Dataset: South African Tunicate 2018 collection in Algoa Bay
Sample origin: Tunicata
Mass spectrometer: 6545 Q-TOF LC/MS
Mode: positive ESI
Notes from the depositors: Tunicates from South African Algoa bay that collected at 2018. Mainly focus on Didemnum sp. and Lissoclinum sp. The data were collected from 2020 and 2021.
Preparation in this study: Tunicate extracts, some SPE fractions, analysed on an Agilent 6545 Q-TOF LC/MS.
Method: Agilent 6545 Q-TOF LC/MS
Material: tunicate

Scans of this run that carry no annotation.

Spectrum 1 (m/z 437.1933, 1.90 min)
- m/z:129.1020; h:18.4
- m/z:168.9820; h:39.3
- m/z:211.0057; h:19.4
- m/z:337.1491; h:16.1
- m/z:361.7747; h:19.5
- m/z:365.8049; h:9.0
- m/z:392.7182; h:7.5
- m/z:393.7557; h:4.0
- m/z:437.1938; h:100.0

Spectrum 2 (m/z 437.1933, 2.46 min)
- m/z:56.9639; h:70.7
- m/z:71.0676; h:83.9
- m/z:99.0064; h:65.9
- m/z:105.9788; h:100.0
- m/z:119.0343; h:40.9
- m/z:124.9918; h:43.9
- m/z:131.0874; h:49.6
- m/z:135.0788; h:72.2
- m/z:184.0722; h:90.0
- m/z:282.8062; h:32.8

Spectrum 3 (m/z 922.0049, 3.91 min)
- m/z:89.0592; h:8.7
- m/z:157.9779; h:8.0
- m/z:433.9458; h:8.5
- m/z:565.9565; h:13.8
- m/z:586.9011; h:7.1
- m/z:677.9717; h:12.4
- m/z:678.9775; h:14.3
- m/z:768.3427; h:7.9
- m/z:789.9938; h:16.1
- m/z:922.0063; h:100.0

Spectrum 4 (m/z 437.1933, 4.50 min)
- m/z:59.0473; h:10.9
- m/z:109.1023; h:4.0
- m/z:184.0758; h:4.6
- m/z:228.2297; h:6.0
- m/z:245.0755; h:7.6
- m/z:332.1582; h:3.3
- m/z:396.8561; h:4.4
- m/z:399.1980; h:5.8
- m/z:415.1159; h:2.7
- m/z:437.1940; h:100.0

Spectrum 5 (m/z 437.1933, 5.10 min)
- m/z:67.0554; h:3.2
- m/z:89.0587; h:15.7
- m/z:184.0723; h:10.1
- m/z:271.1611; h:7.1
- m/z:291.2440; h:6.5
- m/z:385.3126; h:4.9
- m/z:398.1782; h:8.2
- m/z:399.6664; h:6.3
- m/z:420.2792; h:4.8
- m/z:437.1937; h:100.0

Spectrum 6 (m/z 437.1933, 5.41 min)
- m/z:85.1002; h:4.8
- m/z:89.0602; h:5.1
- m/z:133.0847; h:6.5
- m/z:163.0937; h:4.1
- m/z:184.0714; h:5.9
- m/z:231.0995; h:9.9
- m/z:260.0962; h:5.3
- m/z:318.1328; h:4.4
- m/z:323.1871; h:9.7
- m/z:437.1916; h:100.0

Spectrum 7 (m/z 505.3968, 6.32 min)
- m/z:85.1000; h:5.9
- m/z:89.0594; h:11.4
- m/z:137.9637; h:14.7
- m/z:221.1883; h:6.0
- m/z:239.2340; h:5.7
- m/z:240.2315; h:93.6
- m/z:241.2330; h:8.6
- m/z:401.2444; h:5.0
- m/z:459.9937; h:7.3
- m/z:505.3980; h:100.0

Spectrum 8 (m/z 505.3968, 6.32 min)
- m/z:57.0709; h:20.8
- m/z:72.0426; h:21.3
- m/z:87.0437; h:5.0
- m/z:171.0020; h:3.0
- m/z:240.2311; h:100.0
- m/z:241.2337; h:9.8
- m/z:266.1703; h:9.3
- m/z:333.1453; h:10.0
- m/z:451.2116; h:3.3
- m/z:488.3071; h:6.0

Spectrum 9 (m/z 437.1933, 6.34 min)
- m/z:162.1264; h:40.4
- m/z:189.1629; h:60.6
- m/z:212.1999; h:18.4
- m/z:229.8273; h:48.6
- m/z:237.0913; h:27.3
- m/z:275.0894; h:2.7
- m/z:275.8129; h:31.4
- m/z:321.2081; h:16.1
- m/z:321.2284; h:3.9
- m/z:437.1895; h:100.0

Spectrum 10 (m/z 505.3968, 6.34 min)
- m/z:111.1152; h:4.2
- m/z:184.0756; h:2.2
- m/z:240.2325; h:62.3
- m/z:241.2354; h:13.0
- m/z:358.8953; h:8.2
- m/z:373.1784; h:2.0
- m/z:459.3008; h:3.5
- m/z:463.3690; h:4.4
- m/z:490.4660; h:13.4
- m/z:505.3971; h:100.0

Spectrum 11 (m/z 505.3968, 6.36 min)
- m/z:102.0683; h:5.9
- m/z:102.0863; h:1.9
- m/z:133.0855; h:3.3
- m/z:240.2337; h:29.6
- m/z:241.2343; h:13.2
- m/z:429.1677; h:2.8
- m/z:447.1547; h:6.4
- m/z:462.3148; h:4.2
- m/z:489.2353; h:2.4
- m/z:505.3960; h:100.0

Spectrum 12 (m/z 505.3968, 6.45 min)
- m/z:57.0709; h:8.8
- m/z:71.0492; h:9.0
- m/z:134.0684; h:9.2
- m/z:147.0656; h:8.7
- m/z:171.1368; h:7.4
- m/z:240.2304; h:38.1
- m/z:241.2414; h:9.2
- m/z:250.1766; h:3.3
- m/z:471.1732; h:3.7
- m/z:505.3958; h:100.0

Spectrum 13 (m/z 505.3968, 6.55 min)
- m/z:235.0001; h:3.2
- m/z:240.2320; h:60.2
- m/z:241.2329; h:4.9
- m/z:266.1673; h:6.2
- m/z:318.1411; h:7.2
- m/z:366.3100; h:4.5
- m/z:450.1714; h:3.5
- m/z:450.8199; h:3.9
- m/z:464.2464; h:3.2
- m/z:505.3962; h:100.0

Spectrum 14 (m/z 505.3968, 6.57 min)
- m/z:71.0853; h:4.4
- m/z:89.0587; h:12.1
- m/z:99.0420; h:8.7
- m/z:102.0992; h:10.4
- m/z:146.0937; h:4.5
- m/z:177.1087; h:5.6
- m/z:240.2301; h:50.7
- m/z:241.2338; h:12.1
- m/z:282.9967; h:8.0
- m/z:505.3970; h:100.0

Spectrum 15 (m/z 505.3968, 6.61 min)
- m/z:133.0874; h:5.1
- m/z:188.1037; h:2.3
- m/z:237.0888; h:5.6
- m/z:240.2313; h:52.2
- m/z:242.1546; h:2.2
- m/z:282.9037; h:2.6
- m/z:287.1489; h:2.3
- m/z:469.2110; h:2.3
- m/z:488.7351; h:2.3
- m/z:505.3971; h:100.0

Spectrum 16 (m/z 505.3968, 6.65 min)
- m/z:57.0710; h:9.0
- m/z:71.0863; h:10.9
- m/z:89.0585; h:20.4
- m/z:90.9760; h:10.1
- m/z:111.0427; h:6.4
- m/z:123.0231; h:6.7
- m/z:240.2315; h:63.2
- m/z:266.1733; h:14.6
- m/z:406.1307; h:8.7
- m/z:505.3971; h:100.0

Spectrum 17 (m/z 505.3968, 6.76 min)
- m/z:89.0586; h:10.9
- m/z:222.1114; h:4.6
- m/z:240.2320; h:40.2
- m/z:241.2351; h:3.6
- m/z:266.1688; h:4.3
- m/z:301.2741; h:2.0
- m/z:365.2250; h:8.7
- m/z:460.2768; h:2.3
- m/z:466.2311; h:6.3
- m/z:505.3969; h:100.0

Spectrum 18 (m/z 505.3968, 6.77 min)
- m/z:58.0731; h:7.8
- m/z:72.0435; h:21.3
- m/z:73.0479; h:4.5
- m/z:85.1029; h:4.0
- m/z:146.1151; h:9.3
- m/z:240.2314; h:100.0
- m/z:241.2351; h:32.9
- m/z:266.1707; h:25.5
- m/z:268.2627; h:9.6
- m/z:505.3996; h:5.7

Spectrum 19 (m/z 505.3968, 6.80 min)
- m/z:73.0637; h:13.4
- m/z:89.0576; h:12.9
- m/z:133.0856; h:9.9
- m/z:161.1297; h:9.8
- m/z:240.2306; h:15.7
- m/z:241.2356; h:5.7
- m/z:266.1775; h:6.5
- m/z:268.2619; h:7.6
- m/z:429.1679; h:9.9
- m/z:505.3959; h:100.0

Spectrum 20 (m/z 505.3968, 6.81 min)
- m/z:57.0694; h:18.4
- m/z:72.0453; h:100.0
- m/z:72.0868; h:12.8
- m/z:73.0464; h:11.2
- m/z:179.0102; h:13.2
- m/z:205.9229; h:12.9
- m/z:231.0185; h:7.9
- m/z:238.1572; h:5.8
- m/z:303.7601; h:11.1
- m/z:448.3988; h:4.8

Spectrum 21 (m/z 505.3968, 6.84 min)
- m/z:89.0598; h:12.4
- m/z:90.0629; h:8.3
- m/z:124.0807; h:5.6
- m/z:129.0414; h:5.8
- m/z:240.2324; h:36.4
- m/z:241.2335; h:7.7
- m/z:249.1673; h:11.9
- m/z:261.1116; h:10.0
- m/z:268.2666; h:8.2
- m/z:505.3956; h:100.0

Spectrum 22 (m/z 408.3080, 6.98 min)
- m/z:81.0188; h:71.0
- m/z:82.0192; h:19.3
- m/z:95.0292; h:17.8
- m/z:99.0432; h:14.4
- m/z:133.0852; h:16.4
- m/z:150.0866; h:18.3
- m/z:240.0647; h:14.7
- m/z:248.1637; h:21.1
- m/z:250.1773; h:100.0
- m/z:349.7650; h:19.3

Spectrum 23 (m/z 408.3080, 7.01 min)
- m/z:81.0182; h:100.0
- m/z:136.0752; h:12.7
- m/z:152.0604; h:13.6
- m/z:164.1038; h:12.6
- m/z:178.1190; h:11.3
- m/z:179.1255; h:12.2
- m/z:182.0786; h:15.5
- m/z:192.1346; h:12.8
- m/z:220.1649; h:17.0
- m/z:250.1752; h:44.7

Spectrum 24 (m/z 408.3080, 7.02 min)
- m/z:71.0864; h:46.3
- m/z:97.0450; h:82.8
- m/z:105.0702; h:100.0
- m/z:105.1244; h:3.4
- m/z:185.0358; h:29.0
- m/z:238.0115; h:50.7
- m/z:268.1533; h:91.7

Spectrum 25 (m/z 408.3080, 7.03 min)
- m/z:81.0181; h:69.9
- m/z:89.0578; h:12.9
- m/z:94.0259; h:36.1
- m/z:108.0440; h:7.1
- m/z:164.1042; h:23.0
- m/z:203.0690; h:9.0
- m/z:248.1622; h:7.7
- m/z:250.1775; h:100.0
- m/z:363.3035; h:10.5
- m/z:370.1437; h:9.2

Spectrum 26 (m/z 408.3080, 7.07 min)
- m/z:71.0853; h:14.0
- m/z:81.0189; h:42.7
- m/z:94.0259; h:28.0
- m/z:164.1069; h:12.2
- m/z:192.1346; h:12.2
- m/z:204.1468; h:12.7
- m/z:217.1529; h:13.3
- m/z:225.0730; h:10.5
- m/z:250.1775; h:100.0
- m/z:266.1710; h:11.9

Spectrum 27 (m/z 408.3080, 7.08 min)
- m/z:59.9296; h:47.2
- m/z:70.0658; h:100.0
- m/z:70.0886; h:3.4
- m/z:78.9292; h:62.2
- m/z:94.0266; h:30.9
- m/z:97.0667; h:25.0
- m/z:176.1066; h:41.2
- m/z:179.0648; h:45.8
- m/z:217.1009; h:18.4
- m/z:339.9619; h:68.2

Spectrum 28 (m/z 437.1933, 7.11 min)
- m/z:57.0687; h:49.6
- m/z:115.9661; h:34.0
- m/z:131.0783; h:98.9
- m/z:170.9256; h:100.0
- m/z:207.1130; h:34.2
- m/z:213.0566; h:65.5
- m/z:214.2538; h:99.1
- m/z:243.1522; h:37.5
- m/z:354.1720; h:35.8
- m/z:437.1883; h:61.3

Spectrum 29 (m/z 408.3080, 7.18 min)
- m/z:81.0184; h:100.0
- m/z:82.0210; h:13.9
- m/z:94.0259; h:54.2
- m/z:98.9846; h:10.9
- m/z:133.0869; h:9.3
- m/z:150.0873; h:30.2
- m/z:222.1765; h:11.4
- m/z:250.1768; h:65.6
- m/z:251.1781; h:11.2
- m/z:266.1682; h:11.3

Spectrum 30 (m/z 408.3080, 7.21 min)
- m/z:81.0187; h:64.1
- m/z:94.0260; h:33.5
- m/z:95.0337; h:19.9
- m/z:122.0567; h:18.7
- m/z:136.0739; h:18.1
- m/z:173.0942; h:14.0
- m/z:192.1346; h:20.2
- m/z:248.1621; h:18.0
- m/z:250.1775; h:100.0
- m/z:362.3043; h:17.3

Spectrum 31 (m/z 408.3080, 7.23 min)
- m/z:64.9771; h:3.2
- m/z:81.0189; h:100.0
- m/z:94.0274; h:25.5
- m/z:121.1016; h:28.1
- m/z:150.0889; h:13.6
- m/z:161.0455; h:7.0
- m/z:165.0614; h:18.2
- m/z:221.9984; h:20.2
- m/z:251.0739; h:11.1
- m/z:295.1653; h:7.8

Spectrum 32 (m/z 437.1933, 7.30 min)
- m/z:55.0546; h:100.0
- m/z:85.1001; h:86.9
- m/z:119.0869; h:7.5
- m/z:129.0395; h:25.3
- m/z:213.0951; h:25.2
- m/z:219.0000; h:99.3
- m/z:336.1952; h:32.6
- m/z:380.7144; h:13.0
- m/z:413.3763; h:36.5
- m/z:437.1892; h:75.9

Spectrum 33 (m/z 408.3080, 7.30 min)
- m/z:60.0444; h:13.0
- m/z:81.0186; h:100.0
- m/z:133.0856; h:16.2
- m/z:136.0721; h:22.3
- m/z:149.0224; h:17.6
- m/z:192.1350; h:23.7
- m/z:193.1431; h:13.8
- m/z:195.1216; h:14.2
- m/z:221.1723; h:18.2
- m/z:250.1782; h:56.7

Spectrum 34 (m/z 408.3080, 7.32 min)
- m/z:59.0593; h:16.0
- m/z:81.0183; h:100.0
- m/z:94.0259; h:53.3
- m/z:123.0650; h:41.6
- m/z:164.1034; h:31.1
- m/z:192.1349; h:28.9
- m/z:220.1703; h:16.6
- m/z:250.1781; h:59.7
- m/z:277.1509; h:11.8
- m/z:278.2061; h:17.1

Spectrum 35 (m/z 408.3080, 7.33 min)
- m/z:58.0418; h:25.1
- m/z:81.0184; h:100.0
- m/z:94.0259; h:43.8
- m/z:97.1002; h:25.4
- m/z:185.0438; h:14.6
- m/z:194.0564; h:9.8
- m/z:200.0553; h:11.4
- m/z:266.1773; h:9.8
- m/z:301.1961; h:5.3
- m/z:334.0011; h:10.6

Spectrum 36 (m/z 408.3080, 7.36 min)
- m/z:57.0689; h:32.7
- m/z:72.0801; h:15.4
- m/z:81.0186; h:100.0
- m/z:94.0258; h:25.5
- m/z:95.0324; h:5.9
- m/z:122.0565; h:8.5
- m/z:136.0726; h:14.9
- m/z:184.0343; h:14.7
- m/z:218.8655; h:5.9
- m/z:222.0026; h:37.5

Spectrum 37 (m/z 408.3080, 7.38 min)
- m/z:81.0178; h:35.3
- m/z:131.0860; h:65.0
- m/z:135.0814; h:82.9
- m/z:185.0354; h:70.3
- m/z:187.0303; h:4.7
- m/z:188.1426; h:100.0
- m/z:221.0009; h:80.1
- m/z:223.1068; h:22.5
- m/z:233.0697; h:77.0

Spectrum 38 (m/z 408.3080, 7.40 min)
- m/z:59.0613; h:7.9
- m/z:81.0186; h:100.0
- m/z:94.0259; h:20.2
- m/z:109.0487; h:11.4
- m/z:150.0883; h:13.2
- m/z:177.1102; h:12.1
- m/z:193.1387; h:11.1
- m/z:221.1717; h:19.8
- m/z:250.1771; h:55.6
- m/z:267.1805; h:9.2

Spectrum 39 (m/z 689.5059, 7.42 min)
- m/z:88.9834; h:5.5
- m/z:184.1788; h:5.7
- m/z:243.1524; h:11.8
- m/z:294.2766; h:7.0
- m/z:363.1574; h:7.2
- m/z:398.2418; h:6.7
- m/z:403.2929; h:12.5
- m/z:611.3196; h:10.6
- m/z:644.3195; h:8.7
- m/z:689.5056; h:100.0

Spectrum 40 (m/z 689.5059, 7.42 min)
- m/z:67.0554; h:15.2
- m/z:83.0852; h:6.1
- m/z:86.1032; h:6.8
- m/z:133.0871; h:11.2
- m/z:190.1181; h:12.3
- m/z:403.2932; h:100.0
- m/z:404.2970; h:29.0
- m/z:461.3249; h:7.8
- m/z:551.4992; h:5.8
- m/z:689.5028; h:27.6

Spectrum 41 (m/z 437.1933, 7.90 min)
- m/z:86.0961; h:79.4
- m/z:119.9884; h:82.3
- m/z:133.8778; h:74.1
- m/z:134.0794; h:100.0
- m/z:175.0842; h:32.9
- m/z:188.1431; h:31.2
- m/z:308.0919; h:34.4

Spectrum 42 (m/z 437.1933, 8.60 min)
- m/z:55.0545; h:98.1
- m/z:70.0648; h:100.0
- m/z:79.0537; h:93.3
- m/z:117.0681; h:98.3
- m/z:135.0819; h:41.3
- m/z:158.0700; h:44.8
- m/z:161.0590; h:35.6
- m/z:224.0935; h:72.1
- m/z:368.3293; h:31.5
- m/z:385.1611; h:50.9

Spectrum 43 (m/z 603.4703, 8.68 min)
- m/z:87.0439; h:7.8
- m/z:133.0836; h:3.0
- m/z:158.9608; h:3.0
- m/z:177.1247; h:3.3
- m/z:207.1015; h:12.5
- m/z:208.1040; h:6.9
- m/z:263.1653; h:20.3
- m/z:264.1652; h:4.8
- m/z:291.1693; h:5.7
- m/z:603.4700; h:100.0

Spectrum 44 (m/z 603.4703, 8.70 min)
- m/z:70.0734; h:1.7
- m/z:111.1168; h:1.7
- m/z:177.1276; h:2.0
- m/z:207.1004; h:5.4
- m/z:263.1644; h:15.9
- m/z:264.1655; h:2.5
- m/z:291.1665; h:9.6
- m/z:319.1989; h:2.7
- m/z:475.2286; h:1.9
- m/z:603.4695; h:100.0

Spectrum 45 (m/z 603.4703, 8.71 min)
- m/z:87.0438; h:7.7
- m/z:177.1282; h:36.8
- m/z:207.1006; h:13.6
- m/z:275.1731; h:15.3
- m/z:283.2615; h:12.8
- m/z:291.1676; h:100.0
- m/z:292.1709; h:25.1
- m/z:297.2157; h:32.6
- m/z:319.1992; h:15.5
- m/z:603.4692; h:55.0

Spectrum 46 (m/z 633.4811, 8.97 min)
- m/z:73.0280; h:2.4
- m/z:250.1715; h:1.5
- m/z:252.1554; h:2.1
- m/z:256.1609; h:2.9
- m/z:311.2931; h:2.9
- m/z:321.1745; h:1.8
- m/z:322.1839; h:1.6
- m/z:404.3129; h:2.6
- m/z:575.4341; h:1.9
- m/z:633.4811; h:100.0

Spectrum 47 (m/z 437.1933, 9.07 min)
- m/z:125.0579; h:41.7
- m/z:169.0450; h:63.3
- m/z:177.0901; h:38.5
- m/z:185.0389; h:69.3
- m/z:191.1554; h:41.8
- m/z:218.1397; h:64.2
- m/z:226.1212; h:88.8
- m/z:284.9394; h:100.0
- m/z:329.9976; h:72.4
- m/z:366.3760; h:34.5

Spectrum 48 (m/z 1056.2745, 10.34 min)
- m/z:281.0511; h:11.9
- m/z:355.0703; h:32.3
- m/z:371.1010; h:100.0
- m/z:372.1011; h:49.4
- m/z:373.0992; h:19.1
- m/z:429.0885; h:20.9
- m/z:445.1191; h:51.2
- m/z:446.1198; h:20.3
- m/z:519.1357; h:11.1
- m/z:1056.2733; h:10.1

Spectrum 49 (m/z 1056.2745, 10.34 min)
- m/z:73.0467; h:14.8
- m/z:281.0507; h:27.4
- m/z:341.0170; h:39.7
- m/z:342.0176; h:18.9
- m/z:355.0699; h:100.0
- m/z:356.0709; h:36.6
- m/z:357.0678; h:17.5
- m/z:371.1017; h:30.3
- m/z:372.1006; h:13.1
- m/z:429.0879; h:30.6

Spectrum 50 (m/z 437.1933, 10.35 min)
- m/z:57.0711; h:100.0
- m/z:98.1038; h:37.6
- m/z:109.0985; h:22.9
- m/z:143.0357; h:15.7
- m/z:186.2194; h:57.5
- m/z:212.1982; h:52.1
- m/z:243.0977; h:44.2
- m/z:252.9618; h:70.9
- m/z:361.9730; h:17.5
- m/z:437.1899; h:58.6

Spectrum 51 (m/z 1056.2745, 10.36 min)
- m/z:73.0469; h:12.9
- m/z:266.9984; h:13.5
- m/z:281.0511; h:36.8
- m/z:341.0172; h:39.6
- m/z:355.0688; h:100.0
- m/z:356.0708; h:26.0
- m/z:357.0674; h:12.4
- m/z:371.1011; h:30.3
- m/z:429.0883; h:31.0
- m/z:430.0883; h:14.1

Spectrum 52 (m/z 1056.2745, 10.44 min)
- m/z:73.0470; h:100.0
- m/z:147.0654; h:18.1
- m/z:207.0320; h:17.9
- m/z:266.9990; h:46.2
- m/z:281.0510; h:46.4
- m/z:282.0509; h:12.0
- m/z:341.0170; h:48.9
- m/z:342.0178; h:18.5
- m/z:355.0693; h:45.2
- m/z:356.0717; h:12.6

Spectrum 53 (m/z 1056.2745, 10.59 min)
- m/z:73.0465; h:14.2
- m/z:281.0509; h:33.2
- m/z:341.0175; h:44.2
- m/z:355.0695; h:100.0
- m/z:356.0711; h:34.9
- m/z:357.0678; h:18.4
- m/z:371.1004; h:29.4
- m/z:372.1021; h:15.5
- m/z:429.0878; h:31.4
- m/z:430.0868; h:14.0

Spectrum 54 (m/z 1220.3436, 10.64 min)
- m/z:355.0698; h:50.6
- m/z:356.0687; h:28.9
- m/z:371.1002; h:100.0
- m/z:372.1028; h:40.5
- m/z:429.0870; h:57.6
- m/z:445.1197; h:44.8
- m/z:446.1207; h:22.8
- m/z:503.1047; h:23.0
- m/z:504.1104; h:20.7
- m/z:519.1404; h:28.5

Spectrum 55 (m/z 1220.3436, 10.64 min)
- m/z:221.0843; h:16.7
- m/z:281.0510; h:32.4
- m/z:341.0171; h:33.0
- m/z:355.0695; h:100.0
- m/z:356.0707; h:32.4
- m/z:371.1005; h:55.7
- m/z:372.1013; h:14.4
- m/z:429.0891; h:60.6
- m/z:430.0891; h:23.2
- m/z:445.1169; h:18.2

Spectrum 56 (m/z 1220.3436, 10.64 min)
- m/z:73.0468; h:98.3
- m/z:207.0321; h:15.0
- m/z:266.9992; h:50.8
- m/z:267.9987; h:16.5
- m/z:281.0517; h:54.8
- m/z:341.0183; h:85.0
- m/z:342.0191; h:24.7
- m/z:355.0698; h:100.0
- m/z:356.0706; h:37.5
- m/z:429.0855; h:20.0

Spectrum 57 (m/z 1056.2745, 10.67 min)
- m/z:281.0512; h:21.1
- m/z:355.0704; h:35.8
- m/z:371.1005; h:100.0
- m/z:372.1010; h:36.0
- m/z:373.0995; h:22.9
- m/z:429.0905; h:16.7
- m/z:445.1194; h:51.7
- m/z:446.1203; h:30.4
- m/z:447.1183; h:15.9
- m/z:1056.2769; h:12.5

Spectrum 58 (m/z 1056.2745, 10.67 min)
- m/z:73.0464; h:14.8
- m/z:281.0503; h:37.1
- m/z:341.0175; h:36.0
- m/z:342.0185; h:15.7
- m/z:355.0700; h:100.0
- m/z:356.0712; h:31.9
- m/z:357.0707; h:17.6
- m/z:371.1021; h:26.4
- m/z:429.0885; h:38.7
- m/z:431.0858; h:10.5

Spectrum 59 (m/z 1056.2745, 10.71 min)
- m/z:281.0516; h:14.9
- m/z:297.0811; h:15.0
- m/z:355.0691; h:34.1
- m/z:371.1018; h:100.0
- m/z:372.1023; h:32.0
- m/z:373.0987; h:24.3
- m/z:429.0887; h:18.9
- m/z:445.1194; h:58.0
- m/z:446.1198; h:24.5
- m/z:1056.2753; h:21.5

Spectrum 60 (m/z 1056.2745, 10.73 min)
- m/z:73.0468; h:29.6
- m/z:147.0648; h:15.7
- m/z:223.0631; h:24.2
- m/z:281.0516; h:43.0
- m/z:341.0170; h:33.4
- m/z:355.0690; h:100.0
- m/z:356.0700; h:37.6
- m/z:357.0671; h:21.9
- m/z:371.1016; h:29.5
- m/z:429.0900; h:30.2
